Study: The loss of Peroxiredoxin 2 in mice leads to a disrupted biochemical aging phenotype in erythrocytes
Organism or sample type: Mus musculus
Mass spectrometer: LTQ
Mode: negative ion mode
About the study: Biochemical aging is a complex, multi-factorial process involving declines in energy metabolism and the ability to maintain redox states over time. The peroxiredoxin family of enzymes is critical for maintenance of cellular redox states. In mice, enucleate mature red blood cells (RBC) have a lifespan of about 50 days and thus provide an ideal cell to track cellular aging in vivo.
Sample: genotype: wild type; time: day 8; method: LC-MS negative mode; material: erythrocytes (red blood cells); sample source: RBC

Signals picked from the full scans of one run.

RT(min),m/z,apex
0.55,264.9,4.3e5
0.55,132.1,6.1e4
0.55,530.8,5.2e4
0.56,339.0,2.1e4
0.56,450.8,2.6e4
0.57,185.0,1.5e5
0.57,167.0,3.1e4
0.57,275.1,2.0e4
0.57,370.9,1.9e4
0.59,362.7,2.7e4
0.60,259.0,1.1e5
0.60,289.1,5.0e4
0.60,386.9,3.0e4
0.60,380.7,1.8e4
0.61,195.0,3.4e5
0.61,292.8,1.9e5
0.61,390.7,1.7e5
0.61,488.5,9.4e4
0.61,356.9,6.3e4
0.61,454.7,6.1e4
0.61,586.5,3.9e4
0.61,552.6,3.8e4
0.61,171.1,2.1e4
0.61,484.7,1.9e4
0.61,650.4,1.6e4
0.61,143.0,2.2e5
0.61,506.0,3.2e4
0.61,130.1,1.7e4
0.63,611.1,1.7e5
0.63,708.7,7.8e4
0.63,565.1,2.9e4
0.63,207.0,2.5e4
0.63,146.1,2.2e4
0.63,806.7,2.2e4
0.64,133.0,1.9e5
0.64,302.9,3.2e4
0.64,132.3,1.9e4
0.64,294.9,1.7e4
0.65,193.8,5.7e4
0.65,460.5,3.0e4
0.65,141.0,2.6e4
0.65,195.8,6.5e4
0.65,197.8,3.5e4
0.65,515.2,3.0e4
0.65,291.2,2.7e4
0.65,462.7,2.5e4
0.65,513.2,2.3e4
0.65,193.1,2.2e4
0.65,329.1,2.2e4
0.65,354.3,1.7e4
0.66,99.2,1.5e5
0.66,464.6,2.6e4
0.67,200.9,2.2e4
0.67,199.0,2.1e4
0.67,217.0,1.8e4
0.68,305.2,1.3e5
0.68,119.0,1.2e5
0.68,125.1,8.2e4
0.68,633.2,7.5e4
0.68,202.9,6.3e4
0.68,655.1,5.6e4
0.68,121.1,5.2e4
0.68,433.9,3.3e4
0.68,347.0,3.3e4
0.68,677.1,2.8e4
0.68,224.9,2.6e4
0.68,396.6,2.6e4
0.68,127.1,2.5e4
0.68,524.9,2.3e4
0.68,671.3,2.2e4
0.68,527.9,2.2e4
0.68,340.6,1.9e4
0.68,240.8,1.9e4
0.68,145.0,5.2e5
0.68,129.1,1.1e5
0.68,350.6,9.9e4
0.68,250.8,8.0e4
0.68,434.4,7.5e4
0.68,266.8,7.2e4
0.68,334.6,7.1e4
0.68,344.5,6.6e4
0.68,604.1,6.4e4
0.68,450.4,6.0e4
0.68,456.6,5.5e4
0.68,472.6,4.2e4
0.68,432.9,4.2e4
0.68,440.6,4.0e4
0.68,388.7,4.0e4
0.68,260.8,3.9e4
0.68,534.5,3.6e4
0.68,173.0,3.6e4
0.68,219.0,3.4e4
0.68,516.0,3.3e4
0.68,428.8,3.2e4
0.68,327.9,3.2e4
0.68,513.6,3.1e4
0.68,466.5,3.1e4
0.68,580.2,2.9e4
0.68,649.1,2.9e4
0.68,510.5,2.9e4
0.68,412.3,2.8e4
0.68,356.8,2.8e4
0.68,427.8,2.8e4
0.68,572.3,2.7e4
0.68,681.9,2.7e4
0.68,468.7,2.7e4
0.68,416.9,2.7e4
0.68,717.2,2.7e4
0.68,665.9,2.5e4
0.68,694.2,2.5e4
0.68,495.8,2.4e4
0.68,404.7,2.3e4
0.68,597.7,2.2e4
0.68,614.7,2.1e4
0.68,417.9,2.1e4
0.68,657.3,2.1e4
0.68,504.5,2.0e4
0.68,601.8,2.0e4
0.68,607.2,2.0e4
0.68,436.8,2.0e4
0.68,234.8,1.9e4
0.68,392.8,1.9e4
0.68,602.8,1.9e4
0.68,570.6,1.8e4
0.68,410.6,1.8e4
0.68,400.8,1.8e4
0.68,687.5,1.8e4
0.68,137.1,1.7e4
0.68,403.7,1.7e4
0.68,485.7,1.7e4
0.68,272.9,1.7e4
0.68,748.6,1.6e4
0.68,415.9,1.6e4
0.68,482.6,1.6e4
0.69,228.8,2.1e5
0.69,161.0,2.0e5
0.69,244.8,1.5e5
0.69,212.9,8.7e4
0.69,328.6,8.6e4
0.69,426.1,4.6e4
0.69,556.3,3.8e4
0.69,639.8,3.7e4
0.69,518.0,3.6e4
0.69,488.2,3.4e4
0.69,559.6,3.4e4
0.69,244.2,3.4e4
0.69,549.7,3.2e4
0.69,550.6,3.1e4
0.69,628.6,3.0e4
0.69,553.7,2.9e4
0.69,680.1,2.8e4
0.69,650.3,2.7e4
0.69,498.6,2.7e4
0.69,566.3,2.7e4
0.69,675.6,2.7e4
0.69,720.1,2.5e4
0.69,282.7,2.5e4
0.69,511.5,2.4e4
0.69,638.7,2.4e4
0.69,555.0,2.4e4
0.69,343.9,2.4e4
0.69,484.8,2.3e4
0.69,735.9,2.3e4
0.69,529.0,2.3e4
0.69,535.5,2.3e4
0.69,624.1,2.3e4
0.69,709.4,2.3e4
0.69,642.2,2.2e4
0.69,548.5,2.2e4
0.69,739.9,2.2e4
0.69,660.6,2.2e4
0.69,452.7,2.1e4
0.69,526.8,2.1e4
0.69,664.8,2.1e4
0.69,382.8,2.1e4
0.69,631.4,2.1e4
0.69,429.8,2.1e4
0.69,673.2,2.1e4
0.69,455.8,2.1e4
0.69,418.8,2.1e4
0.69,407.6,2.0e4
0.69,520.5,2.0e4
0.69,480.1,2.0e4
0.69,658.4,2.0e4
0.69,606.2,2.0e4
0.69,288.8,2.0e4
0.69,670.0,1.9e4
0.69,595.3,1.9e4
0.69,499.6,1.9e4
0.69,642.8,1.8e4
0.69,672.3,1.8e4
0.69,594.1,1.8e4
0.69,684.7,1.8e4
0.69,496.4,1.7e4
0.69,596.2,1.7e4
0.69,521.6,1.7e4
0.69,492.8,1.7e4
0.69,512.5,1.6e4
0.69,443.8,1.6e4
0.69,122.2,1.6e4
